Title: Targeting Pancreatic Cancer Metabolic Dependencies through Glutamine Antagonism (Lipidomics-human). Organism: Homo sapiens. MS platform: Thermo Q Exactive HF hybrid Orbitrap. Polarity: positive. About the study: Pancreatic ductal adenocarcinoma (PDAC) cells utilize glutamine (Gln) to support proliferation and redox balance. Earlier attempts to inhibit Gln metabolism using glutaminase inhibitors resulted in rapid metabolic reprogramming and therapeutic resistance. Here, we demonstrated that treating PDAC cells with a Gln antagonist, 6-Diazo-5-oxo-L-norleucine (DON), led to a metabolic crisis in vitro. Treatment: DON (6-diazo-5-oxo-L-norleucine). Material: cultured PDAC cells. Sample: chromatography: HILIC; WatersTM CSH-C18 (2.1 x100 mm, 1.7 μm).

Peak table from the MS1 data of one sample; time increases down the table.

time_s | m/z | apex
205 | 326.3776 | 9.6e4
205 | 330.1906 | 2.4e4
206 | 215.0703 | 2.1e5
206 | 165.0482 | 1.8e5
206 | 196.0759 | 3.4e4
206 | 225.0151 | 3.4e4
208 | 204.2265 | 3.2e4
209 | 194.0606 | 1.2e5
209 | 201.1599 | 4.9e4
209 | 213.0952 | 2.8e4
210 | 77.7510 | 3.8e4
210 | 77.7169 | 2.8e4
210 | 221.6716 | 2.5e4
212 | 136.0216 | 5.7e4
212 | 115.0950 | 4.3e4
212 | 218.0813 | 4.0e4
213 | 195.0588 | 2.2e5
213 | 121.4464 | 4.1e4
214 | 162.0584 | 1.3e5
214 | 267.1450 | 1.2e5
214 | 221.1698 | 8.8e4
214 | 129.0661 | 5.4e4
214 | 226.0838 | 4.5e4
214 | 237.0951 | 2.6e4
214 | 146.1006 | 2.5e4
215 | 121.4458 | 4.7e4
215 | 208.1182 | 4.4e4
215 | 160.0758 | 4.2e4
217 | 222.0527 | 1.9e5
217 | 199.0754 | 9.1e4
217 | 103.0871 | 4.5e4
217 | 213.0918 | 2.7e4
217 | 124.0760 | 2.7e4
219 | 270.3153 | 1.8e5
219 | 154.0976 | 2.9e4
221 | 166.0656 | 3.1e4
222 | 83.0611 | 1.0e5
222 | 153.0660 | 3.7e4
223 | 270.9417 | 3.3e4
223 | 121.4678 | 2.4e4
